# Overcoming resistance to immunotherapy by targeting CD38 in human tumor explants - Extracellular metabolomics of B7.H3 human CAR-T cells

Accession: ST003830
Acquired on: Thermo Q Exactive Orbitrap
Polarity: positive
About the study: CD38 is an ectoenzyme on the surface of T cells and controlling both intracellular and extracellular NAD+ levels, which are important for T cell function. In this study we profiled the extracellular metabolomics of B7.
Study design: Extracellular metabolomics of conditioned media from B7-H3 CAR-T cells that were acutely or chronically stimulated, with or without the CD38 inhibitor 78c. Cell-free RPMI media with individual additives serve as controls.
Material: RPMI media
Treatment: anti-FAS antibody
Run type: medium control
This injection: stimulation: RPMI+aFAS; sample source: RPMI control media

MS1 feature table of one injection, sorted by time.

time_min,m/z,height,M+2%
2.20,373.082,5.4e5,-
2.20,142.123,5.1e5,-
2.20,278.114,5.1e5,-
2.20,165.102,5.0e5,-
2.20,198.149,5.0e5,-
2.20,249.087,4.9e5,-
2.20,293.095,4.8e5,-
2.20,235.133,4.6e5,-
2.20,261.087,4.5e5,-
2.20,154.123,4.5e5,-
2.20,315.133,4.4e5,-
2.20,231.124,4.3e5,-
2.20,301.118,4.2e5,-
2.20,303.135,4.2e5,-
2.20,126.091,4.2e5,-
2.20,255.159,4.1e5,-
2.20,307.129,3.9e5,-
2.20,313.176,3.8e5,-
2.20,212.128,3.8e5,-
2.20,230.139,3.7e5,-
2.20,235.054,3.6e5,-
2.22,215.139,2.5e6,-
2.22,274.107,2.4e6,-
2.22,225.087,1.8e6,-
2.22,566.136,1.5e6,-
2.22,261.131,1.5e6,-
2.22,288.217,1.5e6,-
2.22,193.097,1.5e6,-
2.22,347.104,1.2e6,-
2.22,262.151,1.2e6,-
2.22,275.139,1.2e6,-
2.22,247.119,1.1e6,-
2.22,200.145,1.1e6,-
2.22,341.171,1.0e6,-
2.22,284.133,9.9e5,-
2.22,265.130,9.5e5,-
2.22,162.076,7.9e5,-
2.22,291.134,6.8e5,-
2.22,261.122,6.6e5,-
2.22,390.088,6.5e5,-
2.22,300.216,6.4e5,-
2.22,631.243,5.7e5,-
2.22,271.165,5.3e5,-
2.22,340.259,5.2e5,-
2.22,310.212,4.8e5,-
2.22,86.097,4.8e5,-
2.22,167.107,4.5e5,-
2.22,193.134,4.4e5,-
2.22,341.098,4.4e5,-
2.22,145.072,4.2e5,-
2.22,125.107,4.2e5,-
2.22,266.150,4.1e5,-
2.22,396.153,3.7e5,-
2.22,231.170,3.2e5,-
2.24,187.144,5.1e5,-
2.24,293.149,4.8e5,-
2.24,180.066,4.3e5,-
2.24,383.226,3.9e5,-
2.24,199.149,3.2e5,-
2.26,279.098,1.4e6,-
2.26,358.207,1.2e6,-
2.26,274.201,9.5e5,-
2.26,476.093,8.6e5,-
2.26,178.097,6.7e5,-
2.26,215.085,5.6e5,-
2.26,206.045,4.6e5,-
2.26,158.081,4.4e5,-
2.28,269.113,8.9e5,-
2.28,194.085,6.3e5,-
2.28,177.112,4.6e5,-
2.30,274.092,1.3e6,-
2.30,183.113,1.3e6,-
2.30,234.078,1.1e6,-
2.30,166.050,8.1e5,-
2.30,211.046,6.7e5,-
2.30,194.118,5.9e5,-
2.30,175.119,5.4e5,-
2.30,128.107,5.0e5,-
2.30,239.056,3.5e5,-
2.32,159.092,1.1e6,-
2.32,200.056,8.7e5,-
2.32,270.109,6.3e5,-
2.32,186.113,6.0e5,-
2.32,241.071,5.8e5,-
2.32,153.102,4.9e5,-
2.32,240.063,4.5e5,-
2.32,239.079,3.8e5,-
2.33,146.060,3.7e5,-
2.33,140.034,3.3e5,-
2.35,214.091,1.3e6,-
2.35,212.149,1.0e6,-
2.35,133.076,7.5e5,-
2.35,139.123,6.9e5,-
2.35,196.080,5.3e5,-
2.37,98.071,2.1e6,-
2.37,217.105,2.0e6,-
2.37,137.082,2.0e6,-
2.37,140.082,1.7e6,-
2.37,144.048,1.2e6,-
2.37,122.071,1.2e6,-
2.37,125.082,1.2e6,-
2.37,101.071,1.0e6,-
2.37,136.087,9.9e5,-
2.37,208.108,9.7e5,-
2.37,163.098,9.0e5,-
2.37,169.061,7.6e5,-
2.37,193.109,7.5e5,-
2.37,142.061,7.4e5,-
2.37,138.079,7.2e5,-
2.37,179.093,7.1e5,-
2.37,167.092,6.0e5,-
2.37,191.093,4.2e5,-
2.37,184.108,4.1e5,-
2.37,233.103,3.5e5,-
2.37,204.124,3.2e5,-
2.39,139.087,1.1e6,-
2.39,181.097,9.3e5,-
2.39,167.074,5.4e5,-
2.39,117.102,3.9e5,-
2.39,179.082,3.4e5,-
2.39,158.060,3.1e5,-
2.41,283.030,1.4e6,-
2.41,241.082,8.2e5,-
2.41,167.088,5.2e5,-
2.43,121.076,2.1e6,-
2.43,199.072,8.1e5,-
2.43,384.129,7.1e5,-
2.43,271.056,6.3e5,-
2.43,168.079,6.0e5,-
2.43,154.050,5.6e5,-
2.43,171.065,5.4e5,-
2.43,196.097,4.7e5,-
2.43,124.043,3.6e5,-
2.43,293.038,3.2e5,-
2.45,127.039,3.4e6,-
2.45,132.102,2.0e6,-
2.45,214.108,9.4e5,-
2.45,201.076,8.0e5,-
2.45,85.040,7.4e5,-
2.45,120.068,5.5e5,-
2.45,274.129,4.4e5,-
2.45,299.004,3.2e5,-
2.45,153.036,3.2e5,-
2.45,147.077,3.1e5,-
2.47,267.145,3.0e6,-
2.47,206.093,1.9e6,-
2.47,124.076,1.2e6,-
2.47,136.063,1.1e6,-
2.47,85.076,7.5e5,-
2.47,173.137,5.2e5,-
2.47,123.092,4.0e5,-
2.49,160.076,5.4e5,-
2.49,173.129,5.0e5,-
2.49,203.103,4.6e5,-
2.49,227.176,4.6e5,-
2.49,285.108,4.1e5,-
2.51,198.053,2.8e6,-
2.53,222.053,2.3e6,-
2.53,220.082,5.3e5,-
2.53,238.119,4.2e5,-
2.55,295.092,3.6e5,-
2.55,257.150,3.3e5,-
2.57,138.066,1.3e6,-
2.57,138.091,7.8e5,-
2.57,269.139,5.8e5,-
2.58,184.097,5.1e5,-
2.58,126.055,4.6e5,-
2.58,279.159,4.6e5,-
2.58,269.100,3.3e5,-
2.60,243.088,7.5e5,-
2.60,257.063,3.6e5,-
2.62,156.138,8.4e5,-
2.62,236.103,6.7e5,-
2.62,175.087,6.5e5,-
2.62,247.108,4.9e5,-
2.62,304.139,3.5e5,-
2.64,127.050,2.1e6,-
2.64,116.017,1.2e6,-
2.64,228.087,1.1e6,-
2.64,227.139,8.6e5,-
2.64,158.154,8.6e5,-
2.64,208.097,7.0e5,-
2.64,155.118,6.6e5,-
2.64,194.093,5.7e5,-
2.64,182.081,5.6e5,-
2.64,243.106,5.4e5,-
2.64,169.076,5.4e5,-
2.64,113.035,5.3e5,-
2.64,157.072,4.9e5,-
2.64,271.042,4.5e5,-
2.64,218.139,3.2e5,-
2.66,197.092,2.3e6,-
2.66,147.055,9.9e5,-
2.66,182.045,7.9e5,-
2.66,168.138,6.1e5,-
2.66,188.128,5.8e5,-
2.66,230.066,5.5e5,-
2.66,174.113,5.2e5,-
2.70,130.086,1.5e6,-
2.70,260.186,1.2e6,-
2.70,133.086,7.1e5,-
2.70,184.084,3.6e5,-
2.72,170.045,3.3e6,-
2.72,202.108,2.5e6,-
2.72,100.076,2.5e6,-
2.72,76.039,2.1e6,-
2.72,89.060,1.8e6,-
2.72,128.954,1.2e6,-
2.72,256.082,1.2e6,-
2.72,95.060,1.1e6,-
2.72,153.066,1.1e6,-
2.72,112.112,6.1e5,-
2.72,156.102,6.0e5,-
2.72,198.076,5.8e5,-
2.72,110.024,5.4e5,-
2.72,110.060,5.0e5,-
2.72,138.075,3.5e5,-
2.72,112.076,3.3e5,-
2.72,313.117,3.1e5,-
2.74,266.114,1.2e6,-
2.74,146.045,1.1e6,-
2.76,251.103,1.8e6,-
2.76,323.106,1.0e6,-
2.76,157.170,8.3e5,-
2.76,283.093,5.9e5,-
2.76,206.103,4.2e5,-
2.78,214.071,2.3e6,-
2.78,139.050,6.6e5,-
2.78,131.082,5.5e5,-
2.78,210.076,4.2e5,-
2.78,258.080,4.1e5,-
2.78,216.063,3.7e5,-
2.78,238.045,3.3e5,-
2.80,187.060,1.3e6,-
2.80,137.082,1.2e6,-
2.80,122.071,1.2e6,-
2.80,111.092,7.9e5,-
2.80,126.103,6.6e5,-
2.80,250.092,4.1e5,-
2.80,269.092,3.6e5,-
2.80,153.114,3.4e5,-
2.80,178.109,3.3e5,-
2.82,166.105,4.4e5,-
2.84,188.056,2.4e6,-
2.84,228.048,1.1e6,-
2.84,161.071,9.9e5,-
2.84,167.095,6.1e5,-
2.84,280.102,5.8e5,-
2.84,172.061,3.9e5,-
2.86,181.109,1.7e6,-
2.86,206.066,1.5e6,-
2.86,537.152,7.6e5,-
2.86,279.091,6.9e5,-
2.86,242.223,6.3e5,-
2.86,244.082,6.1e5,-
2.86,157.050,5.1e5,-
2.86,235.108,4.1e5,-
2.86,262.129,3.7e5,-
2.86,277.064,3.7e5,-
2.86,262.092,3.7e5,-
2.88,273.108,7.5e5,-
2.88,162.103,5.4e5,-
2.88,143.045,4.5e5,-
2.89,202.180,3.4e6,-
2.89,195.077,2.3e6,-
2.89,288.087,2.1e6,-
2.89,225.087,1.8e6,-
2.89,254.064,4.0e5,-
2.91,157.061,3.0e6,-
2.91,138.055,2.2e6,-
2.91,232.082,2.1e6,-
2.91,158.118,1.9e6,-
2.91,110.071,1.7e6,-
2.91,268.129,1.4e6,-
2.91,120.066,8.6e5,-
2.91,142.050,5.2e5,-
2.91,289.118,5.0e5,-
2.91,338.342,3.4e5,-
2.93,180.066,3.1e6,-
2.93,128.051,3.0e6,-
2.93,227.066,2.9e6,-
2.93,118.065,1.6e6,-
2.93,182.093,1.2e6,-
2.93,201.124,7.8e5,-
2.93,252.108,5.4e5,-
2.93,84.044,4.0e5,-
2.93,202.144,3.2e5,-
2.95,127.055,8.5e5,-
2.95,108.068,3.4e5,-
2.95,166.061,3.1e5,-
2.97,74.060,1.7e6,-
2.97,226.108,1.4e6,-
2.99,146.060,3.1e6,-
2.99,123.091,1.8e6,-
2.99,268.108,5.4e5,-
2.99,435.151,4.6e5,-
2.99,80.021,3.3e5,-
2.99,285.087,3.3e5,-
2.99,167.118,3.1e5,-
3.01,85.076,2.6e6,-
3.01,123.020,1.7e6,-
3.01,103.087,1.6e6,-
3.01,314.181,1.2e6,-
3.01,116.071,1.1e6,-
3.01,180.077,7.1e5,-
3.01,237.135,7.0e5,-
3.01,203.082,5.8e5,-
3.01,120.048,5.8e5,-
3.01,157.035,5.0e5,-
3.03,164.082,1.7e6,-
3.05,228.269,2.7e6,-
3.05,119.061,2.6e6,-
3.05,137.082,2.4e6,-
3.05,174.055,2.2e6,-
3.05,141.102,1.8e6,-
3.05,151.098,1.5e6,-
3.05,101.071,1.3e6,-
3.05,125.082,1.1e6,-
3.05,179.093,1.1e6,-
3.05,117.066,9.4e5,-
3.05,145.097,8.5e5,-
3.05,193.109,8.2e5,-
3.05,168.113,7.1e5,-
3.05,79.042,7.0e5,-
3.05,220.119,6.8e5,-
3.05,131.082,6.1e5,-
3.05,243.088,5.7e5,-
3.05,89.071,5.7e5,-
3.05,235.119,5.6e5,-
3.05,244.095,5.1e5,-
3.05,297.154,5.0e5,-
3.05,164.093,4.9e5,-
3.05,130.098,4.7e5,-
3.05,224.030,4.5e5,-
3.05,87.055,4.2e5,-
3.05,272.186,4.2e5,-
3.05,295.140,4.1e5,-
3.05,142.061,4.1e5,-
3.05,166.086,3.4e5,-
3.05,256.129,3.3e5,-
3.05,150.066,3.3e5,-
3.05,159.077,3.3e5,-
3.07,201.087,2.2e6,-
3.07,105.034,2.1e6,-
3.07,139.098,1.0e6,-
3.07,80.049,8.0e5,-
3.07,199.108,6.6e5,-
3.07,107.060,5.3e5,-
3.07,144.928,4.3e5,-
3.07,438.206,3.9e5,-
3.07,244.118,3.7e5,-
3.07,115.050,3.5e5,-
3.09,123.018,1.3e6,-
3.09,123.040,8.1e5,-
3.09,169.061,8.0e5,-
3.09,150.058,7.1e5,-
3.09,282.120,6.7e5,-
3.09,228.098,6.0e5,-
3.09,185.071,3.7e5,-
3.09,312.051,3.6e5,-
3.09,188.080,3.6e5,-
3.09,162.055,3.3e5,-
3.11,213.124,4.3e5,-
3.11,283.122,3.9e5,-
3.13,168.090,6.3e5,-
3.13,162.059,4.8e5,-
3.13,288.108,4.3e5,-
3.13,168.069,3.8e5,-
3.13,201.059,3.7e5,-
3.13,235.081,3.2e5,-
3.14,97.076,2.1e6,-
3.14,220.108,1.8e6,-
3.14,355.082,8.7e5,-
3.14,176.118,6.3e5,-
3.14,191.053,5.5e5,-
3.14,355.093,4.8e5,-
3.14,261.022,4.0e5,-
3.14,209.104,3.3e5,-
3.16,97.040,1.7e6,-
3.16,290.069,9.7e5,-
3.16,208.108,8.6e5,-
3.16,179.074,4.0e5,-
3.16,184.084,3.3e5,-
3.18,205.097,7.7e5,-
3.18,238.107,7.3e5,-
3.18,322.140,7.1e5,-
3.18,218.066,6.3e5,-
3.18,267.098,4.0e5,-
3.18,338.098,3.7e5,-
3.18,393.019,3.6e5,-
3.18,159.092,3.5e5,-
3.20,160.061,2.4e6,-
3.20,264.108,1.9e6,-
3.20,246.097,1.6e6,-
3.20,234.097,1.3e6,-
3.20,253.082,1.0e6,-
3.20,247.108,1.0e6,-
3.20,330.166,1.0e6,-
3.20,528.202,7.4e5,-
3.20,211.071,7.4e5,-
